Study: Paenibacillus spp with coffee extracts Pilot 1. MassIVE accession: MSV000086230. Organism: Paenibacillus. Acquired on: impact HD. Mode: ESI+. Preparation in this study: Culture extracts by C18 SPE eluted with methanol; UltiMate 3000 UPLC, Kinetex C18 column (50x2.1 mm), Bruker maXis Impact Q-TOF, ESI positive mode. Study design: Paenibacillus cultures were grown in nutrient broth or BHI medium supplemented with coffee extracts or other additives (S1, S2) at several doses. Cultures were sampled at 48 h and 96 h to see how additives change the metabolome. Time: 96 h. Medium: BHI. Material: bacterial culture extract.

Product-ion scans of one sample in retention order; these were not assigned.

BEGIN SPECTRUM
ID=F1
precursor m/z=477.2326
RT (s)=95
mz,I
70.020,0.096
98.940,0.094
116.036,0.044
120.048,0.069
130.031,0.051
150.025,0.271
151.032,0.405
157.067,0.288
158.070,0.094
166.026,0.047
168.039,0.317
176.963,0.053
185.065,0.176
188.009,0.078
190.996,0.065
214.031,0.352
215.034,0.073
217.058,0.073
229.134,1.000
230.137,0.131
235.062,0.064
249.072,0.204
249.104,0.080
252.950,0.055
283.046,0.054
283.089,0.052
297.080,0.043
299.059,0.071
301.030,0.048
312.175,0.043
317.066,0.075
322.175,0.043
331.105,0.056
335.074,0.126
361.115,0.053
369.202,0.051
END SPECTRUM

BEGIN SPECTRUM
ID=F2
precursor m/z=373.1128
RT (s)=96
mz,I
70.023,0.050
84.040,0.063
86.057,0.056
98.937,1.000
99.942,0.071
116.950,0.277
129.068,0.285
134.965,0.207
136.042,0.182
143.051,0.053
152.977,0.091
155.053,0.123
176.963,0.216
194.975,0.206
197.105,0.050
198.104,0.047
215.118,0.106
216.926,0.104
219.086,0.075
234.937,0.123
240.112,0.075
252.953,0.220
253.038,0.057
253.076,0.047
269.045,0.056
271.077,0.129
274.955,0.082
287.055,0.051
289.085,0.067
292.970,0.230
295.084,0.103
313.090,0.182
315.029,0.089
331.103,0.177
333.038,0.126
335.072,0.047
END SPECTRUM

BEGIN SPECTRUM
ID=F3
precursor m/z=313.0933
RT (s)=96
mz,I
70.022,0.065
84.041,0.061
86.059,0.112
98.937,1.000
110.035,0.067
116.951,0.352
124.998,0.045
130.971,0.058
134.965,0.269
158.065,0.050
176.963,0.203
179.095,0.053
194.976,0.293
199.121,0.053
212.989,0.083
227.116,0.061
235.050,0.047
243.078,0.053
253.068,0.050
271.074,0.051
289.054,0.061
289.095,0.065
313.090,0.089
END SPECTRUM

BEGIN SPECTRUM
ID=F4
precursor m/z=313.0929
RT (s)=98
mz,I
70.021,0.066
72.034,0.051
98.937,1.000
110.034,0.066
116.951,0.553
120.046,0.066
129.071,0.108
130.033,0.055
130.968,0.071
134.964,0.235
139.052,0.062
148.984,0.062
152.977,0.066
157.079,0.092
171.119,0.059
176.963,0.217
194.974,0.276
195.065,0.067
197.103,0.055
212.982,0.111
229.996,0.062
271.044,0.073
271.079,0.113
289.091,0.163
295.080,0.062
313.091,0.092
END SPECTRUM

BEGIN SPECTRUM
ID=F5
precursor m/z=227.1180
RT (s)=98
mz,I
68.005,0.200
69.025,0.102
70.022,0.090
80.009,0.074
82.024,0.045
84.001,0.044
84.041,0.050
86.020,0.694
86.055,0.403
96.006,0.039
98.009,0.064
113.000,0.052
114.019,0.450
114.056,0.215
124.077,0.112
125.037,0.084
126.020,0.094
136.080,0.392
143.044,0.077
153.036,0.061
153.109,0.279
154.091,0.062
156.052,0.042
158.002,0.058
158.069,0.060
162.989,0.040
169.033,0.104
170.041,1.000
171.045,0.129
171.124,0.055
181.071,0.065
181.107,0.051
182.091,0.036
199.120,0.238
200.126,0.067
227.118,0.484
END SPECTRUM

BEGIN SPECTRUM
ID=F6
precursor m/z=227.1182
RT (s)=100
mz,I
68.004,0.301
69.024,0.055
80.008,0.096
84.003,0.061
84.038,0.049
86.019,0.730
86.056,0.425
87.025,0.049
98.022,0.048
98.938,0.046
114.020,0.500
114.056,0.252
114.092,0.046
115.022,0.040
124.077,0.080
125.037,0.220
126.011,0.051
126.040,0.040
136.080,0.431
143.051,0.092
153.035,0.079
153.074,0.063
153.109,0.204
154.093,0.093
158.003,0.051
169.033,0.055
170.041,1.000
171.046,0.110
171.121,0.052
181.072,0.063
181.110,0.062
182.093,0.052
199.120,0.329
210.088,0.041
225.099,0.040
227.118,0.486
END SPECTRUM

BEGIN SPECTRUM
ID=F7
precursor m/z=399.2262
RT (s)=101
mz,I
70.020,0.072
72.037,0.037
84.005,0.047
86.056,0.093
98.938,0.168
112.052,0.075
113.036,0.055
115.052,0.144
116.951,0.057
120.045,0.041
129.032,0.049
129.070,0.043
132.067,0.050
148.982,0.040
154.030,0.047
155.052,0.065
181.070,0.151
208.085,0.058
209.069,0.233
227.079,0.075
229.132,0.051
240.124,0.038
251.097,0.118
252.083,0.055
256.948,0.050
268.125,0.063
269.112,0.101
271.159,0.072
283.992,0.045
286.135,1.000
287.141,0.172
301.096,0.035
319.100,0.044
361.111,0.039
365.174,0.040
399.227,0.528
END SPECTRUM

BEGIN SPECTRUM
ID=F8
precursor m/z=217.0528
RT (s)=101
mz,I
72.893,0.063
98.937,1.000
114.912,0.033
116.951,0.381
132.925,0.256
134.963,0.140
150.939,0.221
152.975,0.055
155.943,0.035
END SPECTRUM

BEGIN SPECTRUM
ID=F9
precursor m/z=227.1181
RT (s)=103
mz,I
68.005,0.219
70.020,0.045
72.000,0.126
80.007,0.040
84.002,0.063
86.019,1.000
86.056,0.262
94.027,0.035
96.006,0.035
98.010,0.031
114.019,0.514
114.056,0.519
124.078,0.052
125.037,0.275
126.012,0.059
128.074,0.041
136.080,0.470
137.080,0.037
141.034,0.044
143.051,0.106
153.072,0.073
153.110,0.140
154.092,0.124
169.034,0.072
170.042,0.694
171.046,0.038
181.072,0.095
181.108,0.112
182.091,0.087
199.120,0.370
210.091,0.051
225.103,0.032
227.117,0.947
END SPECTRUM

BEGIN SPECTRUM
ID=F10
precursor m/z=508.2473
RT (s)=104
mz,I
86.055,0.080
98.938,0.051
110.035,1.000
111.041,0.055
134.964,0.031
136.045,0.030
138.035,0.053
156.048,0.037
181.084,0.032
209.082,0.056
223.134,0.047
227.093,0.390
228.096,0.064
237.078,0.036
254.135,0.032
273.015,0.042
283.084,0.033
319.111,0.042
391.201,0.286
392.202,0.090
419.197,0.167
420.200,0.039
437.207,0.045
490.232,0.032
508.249,0.436
END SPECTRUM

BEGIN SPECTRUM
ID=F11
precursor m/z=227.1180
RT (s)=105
mz,I
68.005,0.259
70.021,0.032
72.001,0.202
80.007,0.049
84.003,0.045
86.019,0.954
86.056,0.183
87.024,0.040
94.027,0.047
98.010,0.034
114.020,0.551
114.056,0.458
124.079,0.061
125.037,0.177
126.020,0.095
128.075,0.047
136.080,0.572
137.084,0.044
141.034,0.029
143.050,0.099
153.109,0.170
154.093,0.122
169.033,0.073
170.041,0.542
171.123,0.031
181.072,0.083
181.107,0.053
182.092,0.091
199.120,0.338
210.090,0.065
225.103,0.033
227.118,1.000
END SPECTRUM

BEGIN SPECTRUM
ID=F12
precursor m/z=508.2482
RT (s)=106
mz,I
86.056,0.128
93.005,0.040
98.938,0.047
110.035,1.000
111.039,0.091
136.045,0.039
138.034,0.063
156.048,0.061
163.011,0.052
166.030,0.046
181.083,0.074
209.080,0.100
227.093,0.525
228.095,0.054
236.987,0.062
237.076,0.034
251.135,0.047
273.011,0.074
294.112,0.039
301.037,0.054
319.105,0.039
340.184,0.034
343.106,0.037
361.120,0.062
391.199,0.287
392.207,0.076
419.193,0.204
420.204,0.047
437.208,0.056
490.236,0.062
508.246,0.448
END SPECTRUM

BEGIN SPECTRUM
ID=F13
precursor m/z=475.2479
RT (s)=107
mz,I
86.057,0.045
98.938,0.036
110.036,0.050
112.050,0.037
116.034,0.034
120.046,0.034
129.070,0.068
130.972,0.033
148.982,0.067
151.034,0.045
155.049,0.038
167.056,0.038
171.049,0.069
181.106,0.048
183.124,0.069
190.994,0.037
199.118,0.035
214.031,0.073
216.929,0.039
227.117,0.302
228.125,0.045
229.133,0.164
249.075,0.049
249.102,1.000
250.103,0.104
251.063,0.155
255.095,0.034
265.069,0.062
267.059,0.039
267.112,0.357
273.113,0.104
283.081,0.056
301.092,0.145
319.104,0.147
362.177,0.042
368.168,0.049
END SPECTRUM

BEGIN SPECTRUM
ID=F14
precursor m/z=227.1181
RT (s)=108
mz,I
68.005,0.225
70.021,0.035
72.001,0.155
80.007,0.066
86.019,1.000
86.056,0.173
87.023,0.031
94.025,0.044
114.019,0.575
114.056,0.452
115.058,0.037
124.078,0.044
125.037,0.099
126.020,0.069
128.073,0.033
136.080,0.485
138.046,0.030
143.051,0.107
153.109,0.148
154.093,0.125
169.034,0.061
170.041,0.510
171.122,0.030
181.071,0.048
181.108,0.046
182.093,0.049
199.121,0.326
200.122,0.034
210.089,0.070
225.101,0.032
227.118,0.873
END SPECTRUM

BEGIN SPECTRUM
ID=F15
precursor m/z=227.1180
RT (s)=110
mz,I
68.005,0.222
72.000,0.157
80.007,0.056
84.003,0.042
86.019,1.000
86.056,0.135
94.026,0.054
98.011,0.031
114.020,0.472
114.056,0.398
124.078,0.053
125.037,0.144
126.020,0.040
136.080,0.524
137.084,0.032
141.034,0.038
143.051,0.172
153.109,0.165
154.093,0.102
170.041,0.496
181.072,0.033
181.106,0.041
182.092,0.060
183.123,0.032
199.120,0.315
210.089,0.041
227.118,0.894
END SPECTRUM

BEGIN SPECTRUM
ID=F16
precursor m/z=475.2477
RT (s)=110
mz,I
86.019,0.044
98.938,0.068
130.967,0.094
136.046,0.078
190.996,0.064
207.029,0.060
210.954,0.043
221.082,0.044
227.116,0.305
228.119,0.058
229.131,0.051
237.106,0.043
247.081,0.044
249.101,1.000
250.105,0.113
251.065,0.161
251.955,0.057
265.070,0.087
267.115,0.219
268.124,0.057
271.083,0.045
273.008,0.046
283.080,0.065
301.099,0.043
319.105,0.112
327.128,0.041
343.099,0.051
378.115,0.087
END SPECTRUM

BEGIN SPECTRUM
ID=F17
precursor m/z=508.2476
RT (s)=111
mz,I
86.055,0.131
98.934,0.040
110.035,1.000
111.038,0.058
138.037,0.047
156.050,0.096
163.007,0.032
166.033,0.030
181.078,0.041
209.080,0.124
218.977,0.032
223.136,0.043
227.093,0.577
228.097,0.095
236.988,0.038
237.076,0.033
254.999,0.074
273.012,0.048
319.103,0.042
343.108,0.031
361.115,0.084
373.183,0.052
391.201,0.362
392.203,0.041
419.195,0.133
437.209,0.057
508.246,0.365
END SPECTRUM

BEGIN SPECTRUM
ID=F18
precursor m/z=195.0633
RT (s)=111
mz,I
70.021,0.056
72.892,0.038
83.019,0.111
98.022,0.031
98.937,0.034
109.004,0.040
110.035,0.295
111.020,0.035
116.951,0.031
123.009,0.158
124.077,0.035
132.926,0.097
138.034,1.000
139.037,0.074
150.938,0.075
154.043,0.070
181.108,0.034
195.063,0.235
END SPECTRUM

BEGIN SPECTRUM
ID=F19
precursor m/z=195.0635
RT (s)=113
mz,I
70.021,0.033
72.893,0.036
83.018,0.080
109.003,0.054
110.035,0.310
123.008,0.179
132.925,0.086
138.034,1.000
139.037,0.056
150.939,0.079
154.044,0.122
195.063,0.252
END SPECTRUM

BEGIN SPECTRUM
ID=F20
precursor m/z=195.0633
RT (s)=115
mz,I
69.000,0.031
70.021,0.039
72.894,0.031
83.019,0.075
98.021,0.060
109.003,0.055
110.035,0.215
123.009,0.179
124.077,0.037
132.926,0.071
138.034,1.000
139.037,0.050
150.939,0.073
154.044,0.076
195.063,0.267
END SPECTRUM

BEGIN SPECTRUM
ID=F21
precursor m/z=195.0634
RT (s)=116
mz,I
69.000,0.031
70.021,0.039
72.893,0.032
83.019,0.097
98.022,0.034
98.937,0.039
109.003,0.043
110.035,0.253
123.008,0.181
132.926,0.064
138.034,1.000
139.037,0.043
150.938,0.090
154.044,0.067
195.062,0.264
END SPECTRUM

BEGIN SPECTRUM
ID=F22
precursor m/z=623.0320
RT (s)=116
mz,I
125.958,0.039
269.919,0.051
287.932,0.045
289.927,0.084
290.912,0.044
291.923,0.045
311.934,0.037
329.945,0.046
331.941,0.124
333.937,0.040
351.949,0.088
353.945,0.064
373.954,0.052
393.962,0.237
395.957,0.046
413.968,0.137
415.964,0.140
455.982,0.203
457.977,0.066
475.988,0.222
477.984,0.408
540.003,1.000
541.005,0.096
558.015,0.317
623.031,0.964
END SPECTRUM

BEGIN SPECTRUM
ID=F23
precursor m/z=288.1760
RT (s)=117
mz,I
69.025,0.038
72.037,0.090
86.056,1.000
87.058,0.047
98.937,0.074
107.938,0.033
114.055,0.045
116.036,0.040
118.051,0.216
129.069,0.340
143.087,0.053
153.109,0.030
171.086,0.033
175.081,0.120
183.124,0.041
199.120,0.033
211.121,0.056
227.118,0.281
228.118,0.041
283.081,0.043
END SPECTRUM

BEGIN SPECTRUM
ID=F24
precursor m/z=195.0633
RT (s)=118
mz,I
70.021,0.042
72.894,0.040
83.019,0.086
98.021,0.050
109.003,0.060
110.035,0.300
123.009,0.194
132.926,0.090
138.034,1.000
139.037,0.066
150.939,0.091
154.044,0.069
195.063,0.229
END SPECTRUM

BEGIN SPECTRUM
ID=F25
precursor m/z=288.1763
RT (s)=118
mz,I
69.026,0.041
72.036,0.102
86.056,1.000
118.051,0.205
129.069,0.345
143.087,0.068
157.067,0.039
171.087,0.049
175.081,0.097
181.107,0.037
211.121,0.080
227.118,0.136
228.120,0.033
END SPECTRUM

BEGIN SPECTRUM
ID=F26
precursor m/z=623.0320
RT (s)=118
mz,I
125.958,0.046
269.920,0.053
287.933,0.047
289.927,0.074
290.913,0.048
291.923,0.040
329.946,0.041
331.940,0.128
333.938,0.036
351.948,0.092
353.944,0.050
373.954,0.047
393.962,0.221
395.958,0.044
413.968,0.162
415.964,0.142
455.982,0.200
457.977,0.066
475.989,0.233
477.984,0.377
478.983,0.041
540.004,1.000
541.005,0.109
558.015,0.293
559.018,0.037
623.032,0.961
END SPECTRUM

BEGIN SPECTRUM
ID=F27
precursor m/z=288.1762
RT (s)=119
mz,I
69.025,0.107
72.037,0.086
86.056,1.000
87.059,0.036
118.051,0.233
129.069,0.262
130.032,0.062
143.087,0.039
171.085,0.048
175.080,0.082
211.121,0.063
227.117,0.091
END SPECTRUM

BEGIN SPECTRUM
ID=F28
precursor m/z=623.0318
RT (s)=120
mz,I
125.958,0.044
269.920,0.057
274.916,0.034
287.932,0.053
289.928,0.074
290.912,0.060
291.924,0.043
311.936,0.036
329.944,0.039
331.942,0.127
333.937,0.041
351.949,0.086
352.932,0.042
353.944,0.058
373.956,0.045
391.966,0.042
393.962,0.235
395.957,0.051
413.970,0.156
415.965,0.123
455.982,0.193
457.977,0.065
475.989,0.222
477.984,0.382
478.982,0.040
540.004,1.000
541.006,0.108
558.015,0.325
559.017,0.036
623.031,0.936
END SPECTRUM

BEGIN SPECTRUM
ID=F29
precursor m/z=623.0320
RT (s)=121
mz,I
125.957,0.036
269.919,0.049
274.915,0.035
287.932,0.044
289.927,0.079
290.912,0.040
291.924,0.036
309.939,0.035
311.932,0.040
329.945,0.049
331.941,0.141
351.949,0.105
352.933,0.038
353.943,0.055
373.954,0.046
393.961,0.251
395.958,0.048
413.968,0.169
415.964,0.139
455.981,0.213
457.978,0.062
475.988,0.241
477.984,0.385
540.004,1.000
541.006,0.107
558.014,0.316
559.017,0.039
623.031,0.918
END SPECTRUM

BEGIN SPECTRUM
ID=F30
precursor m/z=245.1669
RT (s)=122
mz,I
69.025,0.095
70.020,0.044
84.004,0.058
84.041,0.031
86.056,1.000
87.060,0.067
98.021,0.039
98.936,0.072
100.975,0.044
102.931,0.036
103.016,0.061
118.984,0.049
120.046,0.221
121.049,0.046
125.038,0.147
132.068,0.050
132.927,0.039
154.044,0.208
169.070,0.076
172.087,0.046
181.070,0.197
182.983,0.035
185.969,0.047
200.957,0.042
200.997,0.079
202.016,0.039
217.113,0.051
END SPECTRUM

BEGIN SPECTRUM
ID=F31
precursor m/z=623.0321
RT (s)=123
mz,I
125.958,0.045
245.918,0.038
247.914,0.039
269.921,0.045
274.916,0.045
287.933,0.056
289.927,0.090
290.912,0.055
291.924,0.048
311.933,0.047
329.946,0.040
331.942,0.141
333.936,0.048
349.953,0.040
351.948,0.091
353.945,0.051
373.954,0.052
393.962,0.263
395.958,0.051
413.970,0.180
415.964,0.155
455.982,0.227
457.978,0.071
475.988,0.242
477.984,0.416
540.003,1.000
541.006,0.103
558.014,0.331
623.031,0.870
END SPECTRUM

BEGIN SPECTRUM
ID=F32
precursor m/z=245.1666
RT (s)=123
mz,I
69.025,0.126
70.021,0.046
84.004,0.035
86.056,1.000
87.057,0.039
98.938,0.044
120.047,0.195
120.944,0.030
125.038,0.062
126.043,0.035
132.069,0.052
153.036,0.042
154.046,0.134
169.068,0.042
172.084,0.054
181.070,0.130
END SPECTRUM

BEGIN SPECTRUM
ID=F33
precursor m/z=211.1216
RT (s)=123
mz,I
70.021,0.664
72.001,0.128
84.004,0.064
86.054,0.123
91.013,0.056
93.002,0.052
98.022,0.296
108.045,0.057
110.033,0.141
114.056,0.363
116.953,0.060
125.035,0.083
126.090,0.054
130.969,0.071
132.925,0.087
137.036,0.071
138.096,0.859
139.101,0.090
148.941,0.053
150.937,0.135
153.037,0.206
154.043,1.000
155.048,0.062
155.124,0.300
156.048,0.059
165.109,0.089
166.096,0.092
181.106,0.053
183.123,0.413
209.105,0.083
211.121,0.690
END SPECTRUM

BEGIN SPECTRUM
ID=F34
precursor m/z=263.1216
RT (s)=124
mz,I
70.021,0.155
86.056,0.036
91.015,0.031
93.033,0.033
98.937,0.252
99.941,0.067
102.931,0.184
103.018,0.187
104.020,0.038
104.959,0.034
110.034,0.046
116.035,0.219
116.952,0.061
117.953,0.044
120.047,1.000
121.053,0.047
134.966,0.039
136.044,0.031
136.999,0.036
144.978,0.035
153.991,0.031
162.990,0.031
181.005,0.062
181.070,0.040
195.062,0.033
END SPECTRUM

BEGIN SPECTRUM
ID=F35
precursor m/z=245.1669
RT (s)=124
mz,I
69.026,0.096
70.021,0.050
84.002,0.037
84.042,0.035
86.056,1.000
87.059,0.049
98.024,0.044
98.938,0.044
103.016,0.043
110.036,0.031
116.950,0.044
118.984,0.039
120.046,0.245
125.037,0.066
132.067,0.048
153.036,0.035
154.045,0.224
167.954,0.039
181.070,0.143
185.968,0.033
END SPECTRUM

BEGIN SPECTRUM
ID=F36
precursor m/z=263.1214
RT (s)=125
mz,I
70.020,0.100
84.038,0.052
98.937,0.147
102.930,0.040
103.017,0.114
110.035,0.046
116.035,0.220
116.950,0.101
117.955,0.036
120.046,1.000
121.052,0.049
136.042,0.044
162.989,0.043
181.002,0.041
END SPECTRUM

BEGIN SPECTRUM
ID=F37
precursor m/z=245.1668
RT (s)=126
mz,I
69.025,0.184
70.021,0.141
84.040,0.033
86.056,1.000
87.059,0.045
98.937,0.076
102.931,0.044
110.034,0.044
116.949,0.056
120.046,0.209
125.037,0.073
132.069,0.032
154.045,0.160
169.070,0.039
172.086,0.058
181.071,0.168
END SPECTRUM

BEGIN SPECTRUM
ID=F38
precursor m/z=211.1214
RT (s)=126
mz,I
70.022,0.527
72.001,0.073
72.894,0.055
84.040,0.098
86.057,0.278
91.014,0.060
93.005,0.054
98.021,0.501
98.936,0.078
110.033,0.136
114.019,0.057
114.057,0.315
127.051,0.141
132.926,0.065
134.028,0.057
137.037,0.066
138.096,0.988
139.100,0.085
142.923,0.084
148.942,0.057
150.940,0.087
151.037,0.062
153.034,0.113
154.044,1.000
155.050,0.135
155.125,0.131
166.094,0.117
167.125,0.133
183.123,0.346
209.105,0.061
211.121,0.598
END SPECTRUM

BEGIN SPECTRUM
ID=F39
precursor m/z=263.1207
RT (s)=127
mz,I
70.021,0.100
98.937,0.202
103.017,0.161
110.035,0.042
116.036,0.218
116.952,0.067
120.047,1.000
121.050,0.037
129.069,0.032
END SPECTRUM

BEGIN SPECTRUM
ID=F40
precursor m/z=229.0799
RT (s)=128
mz,I
70.021,0.059
84.003,0.033
125.037,0.598
153.072,0.136
181.071,1.000
182.074,0.054
END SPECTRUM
